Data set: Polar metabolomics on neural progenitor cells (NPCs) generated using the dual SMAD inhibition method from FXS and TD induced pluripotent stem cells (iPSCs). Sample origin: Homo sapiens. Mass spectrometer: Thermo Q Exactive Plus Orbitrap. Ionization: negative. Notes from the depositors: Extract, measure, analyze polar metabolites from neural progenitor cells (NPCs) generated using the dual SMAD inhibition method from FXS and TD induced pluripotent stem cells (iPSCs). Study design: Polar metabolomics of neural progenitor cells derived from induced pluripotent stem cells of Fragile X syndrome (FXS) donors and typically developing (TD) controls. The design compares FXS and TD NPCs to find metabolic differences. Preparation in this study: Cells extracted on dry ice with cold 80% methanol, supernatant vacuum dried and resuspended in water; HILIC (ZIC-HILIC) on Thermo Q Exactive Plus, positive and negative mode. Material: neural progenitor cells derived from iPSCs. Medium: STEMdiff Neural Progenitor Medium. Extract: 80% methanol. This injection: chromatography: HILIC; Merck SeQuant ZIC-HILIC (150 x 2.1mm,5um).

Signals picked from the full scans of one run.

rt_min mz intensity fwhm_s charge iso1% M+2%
2.16 848.601 3.3e5 30 1 52 -
2.16 674.485 1.9e5 30 - - -
2.19 478.294 3.2e5 10 - - -
2.19 212.074 1.7e5 20 - - -
2.19 223.110 1.5e5 7 - - -
2.19 805.445 1.5e5 8 - - -
2.21 177.091 4.9e5 10 - - -
2.21 726.545 1.8e5 28 - - -
2.21 761.419 1.8e5 8 - - -
2.21 96.968 1.4e5 13 - - -
2.21 806.593 1.3e5 13 - - -
2.21 717.392 1.3e5 7 - - -
2.21 556.326 1.5e5 13 1 31 -
2.23 211.097 6.2e5 10 - - -
2.23 778.577 1.6e5 13 - - -
2.23 287.198 1.4e5 7 - - -
2.26 213.113 8.1e5 7 - - -
2.26 163.075 1.8e5 11 - - -
2.28 117.019 6.0e5 7 - - -
2.28 167.107 4.6e5 8 - - -
2.28 199.115 3.9e5 11 - - -
2.28 795.559 2.9e5 28 - - -
2.28 106.043 2.1e5 8 - - -
2.29 242.176 6.0e5 6 1 13 -
2.30 101.982 1.3e5 8 - - -
2.33 165.018 5.1e5 7 - - -
2.33 185.111 1.5e5 17 - - -
2.33 101.034 1.3e5 10 - - -
2.35 129.091 6.4e5 13 - - -
2.35 171.102 5.1e5 13 - - -
2.35 110.071 1.6e5 8 - - -
2.35 143.070 1.4e5 14 - - -
2.35 134.059 1.3e5 7 - - -
2.38 204.052 2.1e5 28 - - -
2.38 127.014 1.7e5 11 - - -
2.38 131.060 1.6e5 7 - - -
2.40 185.027 4.4e5 8 - - -
2.40 132.029 2.2e5 33 - - -
2.40 373.151 1.8e5 7 - - -
2.42 285.126 7.0e5 6 1 18 -
2.42 216.052 3.4e5 11 - - -
2.42 220.084 2.7e5 10 - - -
2.42 226.084 2.4e5 26 - - -
2.42 234.099 2.3e5 17 - - -
2.42 174.086 2.2e5 11 - - -
2.42 241.120 2.1e5 25 - - -
2.42 148.014 2.0e5 21 - - -
2.42 176.093 2.0e5 16 - - -
2.42 229.073 1.8e5 44 - - -
2.42 209.067 1.7e5 6 - - -
2.42 217.109 1.7e5 26 - - -
2.42 143.081 1.6e5 7 - - -
2.42 301.121 1.6e5 9 1 20 -
2.42 227.093 1.5e5 17 - - -
2.42 360.239 1.4e5 6 - - -
2.42 103.998 1.4e5 28 - - -
2.42 115.002 1.4e5 7 - - -
2.42 234.063 1.3e5 4 - - -
2.45 115.075 1.1e6 7 - - -
2.45 603.263 8.1e5 4 1 36 -
2.45 112.984 7.7e5 10 - - -
2.45 149.060 5.2e5 7 - - -
2.45 157.086 4.5e5 7 - - -
2.45 187.098 3.0e5 17 - - -
2.45 333.111 2.7e5 5 1 23 34
2.45 178.026 2.2e5 21 - - -
2.45 766.534 2.2e5 14 - - -
2.45 602.266 2.0e5 6 - - -
2.45 343.140 1.6e5 4 - - -
2.45 401.108 1.6e5 7 - - -
2.45 267.051 1.4e5 4 - - -
2.45 255.135 1.4e5 6 - - -
2.45 188.082 1.4e5 10 - - -
2.45 236.093 1.1e6 4 1 14 -
2.45 319.116 2.8e5 5 - - -
2.45 556.234 2.7e5 6 - - -
2.45 606.235 2.7e5 6 - - -
2.45 415.067 2.7e5 4 - - -
2.45 313.129 2.5e5 4 - - -
2.45 522.192 2.4e5 6 - - -
2.47 202.108 9.0e5 7 - - -
2.47 213.963 8.3e5 10 - - -
2.52 212.075 1.7e5 46 - - -
2.54 134.006 2.8e5 14 - - -
2.54 130.086 1.5e5 9 - - -
2.54 146.024 1.4e5 13 - - -
2.56 117.020 1.1e6 18 - - -
2.56 132.019 7.5e5 24 - - -
2.56 135.019 6.0e5 24 - - -
2.56 109.003 4.3e5 10 - - -
2.56 118.003 3.9e5 10 - - -
2.56 135.038 3.3e5 24 - - -
2.56 190.061 3.3e5 30 - - -
2.56 121.003 3.0e5 41 - - -
2.56 85.003 2.5e5 33 - - -
2.56 175.025 2.1e5 10 - - -
2.56 201.041 2.1e5 10 - - -
2.56 170.071 2.1e5 23 - - -
2.56 163.069 2.1e5 9 - - -
2.56 154.025 2.0e5 28 - - -
2.56 119.048 1.9e5 31 - - -
2.56 176.065 1.9e5 16 - - -
2.56 112.998 1.9e5 10 - - -
2.56 188.046 1.9e5 9 - - -
2.56 178.081 1.8e5 16 - - -
2.56 166.025 1.8e5 27 - - -
2.56 171.030 1.7e5 19 - - -
2.56 179.093 1.7e5 44 - - -
2.56 175.098 1.7e5 10 - - -
2.56 195.067 1.6e5 13 - - -
2.56 129.045 1.6e5 19 - - -
2.56 215.105 1.6e5 21 - - -
2.56 163.050 1.5e5 10 - - -
2.56 110.071 1.5e5 13 - - -
2.56 219.052 1.4e5 6 - - -
2.56 80.024 1.4e5 7 - - -
2.56 174.049 1.4e5 14 - - -
2.59 156.041 1.6e5 34 - - -
2.59 190.081 1.5e5 23 - - -
2.61 171.011 3.5e5 13 - - -
2.61 180.033 3.4e5 11 - - -
2.61 170.996 2.1e5 46 - - -
2.61 122.054 1.6e5 24 - - -
2.61 195.052 1.5e5 36 - - -
2.61 96.968 1.4e5 24 - - -
2.64 169.097 3.9e5 98 - - -
2.64 179.011 1.8e5 9 - - -
2.68 182.963 1.8e5 23 - - -
2.68 176.065 1.8e5 19 - - -
2.71 131.070 1.8e5 29 - - -
2.75 74.023 1.1e6 127 - - -
2.75 117.020 7.6e5 10 - - -
2.75 91.021 7.4e5 14 - - -
2.75 482.349 3.8e5 26 - - -
2.75 126.018 3.2e5 11 - - -
2.75 167.056 3.0e5 31 - - -
2.75 112.003 2.1e5 43 - - -
2.75 126.066 2.0e5 11 - - -
2.75 153.066 2.0e5 44 - - -
2.75 143.070 1.7e5 26 - - -
2.75 72.008 1.7e5 20 - - -
2.75 207.052 1.7e5 41 - - -
2.75 195.067 1.6e5 16 - - -
2.75 178.081 1.5e5 10 - - -
2.75 219.052 1.5e5 9 - - -
2.75 129.029 1.5e5 13 - - -
2.75 102.055 1.4e5 24 - - -
2.75 102.018 1.4e5 11 - - -
2.78 106.043 2.9e5 19 - - -
2.78 189.089 1.9e5 43 - - -
2.78 101.034 1.6e5 36 - - -
2.83 134.046 3.0e5 16 - - -
2.85 115.039 7.3e5 24 - - -
2.85 117.020 5.9e5 10 - - -
2.85 106.036 2.6e5 18 - - -
2.85 124.047 1.7e5 43 - - -
2.85 110.071 1.4e5 7 - - -
2.85 185.111 1.4e5 23 - - -
2.87 170.071 1.5e5 14 - - -
2.87 148.014 1.4e5 10 - - -
2.90 201.041 1.6e5 9 - - -
2.94 209.045 3.9e5 30 - - -
2.97 98.948 1.5e5 7 - - -
3.02 101.059 5.9e5 113 - - -
3.02 192.049 1.6e5 9 - - -
3.02 426.287 9.2e5 23 - - -
3.04 91.039 1.4e5 31 - - -
3.06 427.290 2.4e5 23 1 15 -
3.06 142.050 2.2e5 47 - - -
3.06 162.959 1.6e5 21 - - -
3.11 84.019 4.0e5 17 - - -
3.11 132.029 2.6e5 7 - - -
3.11 85.039 2.4e5 130 - - -
3.11 72.008 1.9e5 21 - - -
3.11 176.020 1.4e5 11 - - -
3.13 115.002 1.4e5 17 - - -
3.16 126.066 1.6e5 20 - - -
3.18 184.062 1.3e6 27 - - -
3.18 225.089 1.3e6 7 - - -
3.18 210.078 1.2e6 27 1 16 -
3.18 214.073 1.2e6 29 - - -
3.18 158.046 1.2e6 24 - - -
3.18 216.089 1.2e6 29 - - -
3.18 190.073 1.1e6 29 - - -
3.18 185.082 1.1e6 43 - - -
3.18 138.030 1.0e6 77 - - -
3.18 201.078 1.0e6 29 - - -
3.18 135.055 1.0e6 76 - - -
3.18 165.077 1.0e6 124 - - -
3.18 200.093 9.8e5 47 - - -
3.18 119.060 9.4e5 121 - - -
3.18 212.094 9.2e5 36 - - -
3.18 196.062 8.9e5 23 - - -
3.18 162.077 8.8e5 29 - - -
3.18 228.089 8.7e5 14 - - -
3.18 156.056 8.4e5 23 - - -
3.18 164.082 8.3e5 124 - - -
3.18 200.057 8.2e5 16 - - -
3.18 155.035 7.8e5 9 - - -
3.18 174.066 7.6e5 76 - - -
3.18 89.013 7.5e5 29 - - -
3.18 237.089 7.3e5 8 - - -
3.18 204.088 7.3e5 29 - - -
3.18 203.093 6.9e5 76 - - -
3.18 203.057 6.5e5 17 - - -
3.18 169.051 6.4e5 10 - - -
3.18 142.040 6.4e5 16 - - -
3.18 211.073 6.2e5 39 - - -
3.18 199.062 6.1e5 9 - - -
3.18 177.041 6.0e5 49 - - -
3.18 162.030 6.0e5 30 - - -
3.18 241.084 5.9e5 7 - - -
3.18 188.093 5.8e5 51 - - -
3.18 229.084 5.8e5 8 - - -
3.18 158.035 5.7e5 29 - - -
3.18 227.105 5.5e5 7 - - -
3.18 143.035 5.2e5 26 - - -
3.18 176.082 5.1e5 41 - - -
3.18 226.073 5.1e5 10 - - -
3.18 255.100 5.0e5 8 - - -
3.18 189.041 4.9e5 24 - - -
3.18 223.073 4.8e5 7 - - -
3.18 252.100 4.4e5 10 - - -
3.18 149.035 4.4e5 29 - - -
3.18 117.045 4.1e5 21 - - -
3.18 187.073 3.9e5 19 - - -
3.18 115.029 3.9e5 21 - - -
3.18 207.088 3.8e5 21 - - -
3.18 180.077 3.8e5 41 - - -
3.18 217.073 3.7e5 11 - - -
3.18 174.041 3.6e5 10 - - -
3.18 220.084 3.4e5 7 - - -
3.18 197.057 3.2e5 10 - - -
3.18 227.068 3.2e5 7 - - -
3.18 266.116 3.0e5 7 1 6 -
3.18 259.095 2.9e5 6 - - -
3.18 269.116 2.9e5 14 - - -
3.18 226.109 2.8e5 11 - - -
3.18 282.111 2.6e5 28 - - -
3.18 179.093 2.5e5 11 - - -
3.18 192.041 2.5e5 7 - - -
3.18 257.079 2.5e5 10 - - -
3.18 270.111 2.4e5 7 - - -
3.18 164.065 2.3e5 47 - - -
3.18 192.077 2.3e5 10 - - -
3.18 204.052 2.3e5 14 - - -
3.18 214.109 2.3e5 27 - - -
3.18 256.095 2.3e5 4 - - -
3.18 201.041 2.2e5 14 - - -
3.18 231.088 2.2e5 8 - - -
3.18 249.089 2.2e5 37 - - -
3.18 253.121 2.2e5 20 - - -
3.18 254.105 2.1e5 6 - - -
3.18 281.116 2.1e5 10 - - -
3.18 207.052 2.0e5 23 - - -
3.18 296.127 2.0e5 11 - - -
3.18 174.030 2.0e5 9 - - -
3.18 163.025 2.0e5 11 - - -
3.18 245.115 1.9e5 7 - - -
3.18 195.067 1.9e5 31 - - -
3.18 215.105 1.8e5 11 - - -
3.18 276.100 1.8e5 9 - - -
3.18 167.045 1.8e5 23 - - -
3.18 228.052 1.7e5 4 - - -
3.18 203.068 1.7e5 9 - - -
3.18 263.105 1.7e5 6 - - -
3.18 182.963 1.7e5 17 - - -
3.18 243.063 1.7e5 4 - - -
3.18 219.052 1.7e5 29 - - -
3.18 103.029 1.6e5 19 - - -
3.18 228.100 1.5e5 6 - - -
3.18 220.936 1.5e5 12 - - -
3.18 151.025 1.5e5 11 - - -
3.18 299.126 1.4e5 4 - - -
3.18 195.088 1.3e5 7 - - -
3.18 279.101 1.3e5 41 - - -
3.18 165.030 1.3e5 9 - - -
3.21 119.024 1.2e6 76 - - -
3.21 116.024 1.2e6 26 - - -
3.21 117.019 1.2e6 11 - - -
3.21 164.046 1.1e6 44 - - -
3.21 191.057 1.1e6 38 - - -
3.21 135.030 1.1e6 27 - - -
3.21 120.019 1.0e6 37 - - -
3.21 188.057 9.4e5 29 - - -
3.21 159.030 8.3e5 36 - - -
3.21 174.078 8.1e5 29 - - -
3.21 178.061 7.7e5 33 - - -
3.21 158.071 7.2e5 30 - - -
3.21 205.072 6.5e5 11 - - -
3.21 179.057 6.1e5 44 - - -
3.21 199.073 6.1e5 29 - - -
3.21 151.061 6.1e5 27 - - -
3.21 193.072 5.8e5 44 - - -
3.21 110.023 5.4e5 124 - - -
3.21 176.057 4.7e5 30 - - -
3.21 172.051 4.4e5 16 - - -
3.21 182.046 4.4e5 21 - - -
3.21 170.046 4.2e5 21 - - -
3.21 135.011 4.1e5 16 - - -
3.21 212.057 4.1e5 11 - - -
3.21 218.068 4.0e5 27 - - -
3.21 119.035 3.9e5 26 - - -
3.21 144.019 3.7e5 9 - - -
3.21 108.032 3.7e5 24 - - -
3.21 149.082 3.4e5 70 - - -
3.21 146.046 3.4e5 24 - - -
3.21 215.093 3.3e5 41 - - -
3.21 213.078 3.2e5 31 - - -
3.21 217.084 2.9e5 13 - - -
3.21 126.030 2.9e5 30 - - -
3.21 215.068 2.8e5 16 - - -
3.21 206.068 2.7e5 16 - - -
3.21 141.020 2.5e5 7 - - -
3.21 215.057 2.4e5 40 - - -
3.21 188.082 2.4e5 19 - - -
3.21 194.056 2.3e5 31 - - -
3.21 170.071 2.2e5 16 - - -
3.21 188.046 2.2e5 9 - - -
3.21 176.093 2.0e5 19 - - -
3.21 181.072 1.9e5 11 - - -
3.21 163.050 1.7e5 21 - - -
3.21 129.029 1.6e5 14 - - -
3.21 112.998 1.5e5 17 - - -
3.23 150.030 1.3e6 87 - - -
3.23 123.019 1.2e6 124 - - -
3.23 152.045 1.2e6 123 - - -
3.23 135.066 9.0e5 91 - - -
3.23 127.050 7.4e5 123 - - -
3.23 98.035 6.6e5 26 - - -
3.23 115.014 6.6e5 14 - - -
3.23 104.024 6.5e5 14 - - -
3.23 97.003 6.1e5 73 - - -
3.23 137.046 5.4e5 24 - - -
3.23 123.030 4.7e5 26 - - -
3.23 106.043 3.9e5 21 - - -
3.23 79.029 3.7e5 24 - - -
3.23 168.040 3.5e5 43 - - -
3.23 106.036 3.5e5 10 - - -
3.23 93.044 3.5e5 86 - - -
3.23 164.057 3.3e5 16 - - -
3.23 137.071 3.3e5 88 - - -
3.23 125.071 3.2e5 131 - - -
3.23 139.061 3.1e5 50 - - -
3.23 187.081 3.0e5 33 - - -
3.23 149.071 2.7e5 29 - - -
3.23 231.100 2.7e5 7 - - -
3.23 139.014 2.6e5 73 - - -
3.23 182.056 2.6e5 14 - - -
3.23 119.048 2.6e5 34 - - -
3.23 175.025 2.4e5 31 - - -
3.23 101.982 2.3e5 7 - - -
3.23 166.025 2.1e5 24 - - -
3.23 195.052 1.9e5 20 - - -
3.23 126.935 1.7e5 13 - - -
3.23 153.041 1.6e5 17 - - -
3.23 120.032 1.6e5 27 - - -
3.23 131.009 1.6e5 6 - - -
3.23 148.087 1.6e5 10 - - -
3.23 209.067 1.5e5 24 - - -
3.23 80.024 1.5e5 10 - - -
3.23 254.116 1.5e5 74 - - -
3.23 235.083 1.4e5 4 - - -
3.25 122.032 1.3e5 6 - - -
3.28 357.062 2.9e5 18 - - -
3.32 102.055 1.5e5 36 - - -
3.32 146.027 1.4e5 7 - - -
3.35 176.038 7.0e5 20 - - -
3.37 135.970 2.7e5 169 - - -
3.37 106.036 2.1e5 6 - - -
3.37 181.072 1.5e5 9 - - -
3.40 186.113 2.3e5 23 - - -
3.40 186.067 1.7e5 17 - - -
3.40 147.075 1.6e5 14 - - -
3.42 183.066 1.1e6 30 1 11 -
3.42 224.094 4.1e5 11 - - -
3.42 197.083 3.4e5 29 - - -
3.42 220.084 3.0e5 4 - - -
3.42 182.056 2.7e5 17 - - -
3.42 127.014 2.3e5 47 - - -
3.42 199.098 2.0e5 33 - - -
3.42 199.081 1.9e5 29 - - -
3.42 170.071 1.9e5 19 - - -
3.42 167.045 1.8e5 19 - - -
3.42 188.046 1.6e5 14 - - -
3.42 103.029 1.4e5 14 - - -
3.42 195.088 1.4e5 6 - - -
3.42 122.966 1.3e5 19 - - -
3.42 284.127 1.3e5 111 - - -
3.44 175.098 1.4e5 20 - - -
3.44 171.102 1.4e5 36 - - -
3.47 140.034 1.7e5 19 - - -
3.47 130.086 1.5e5 7 - - -
3.52 72.008 1.9e5 61 - - -
3.54 106.043 2.8e5 27 - - -
3.54 163.069 2.2e5 34 - - -
3.54 212.074 1.7e5 26 - - -
3.56 100.998 6.0e5 6 - - -
3.59 134.046 2.9e5 37 - - -
3.61 130.086 1.3e5 6 - - -
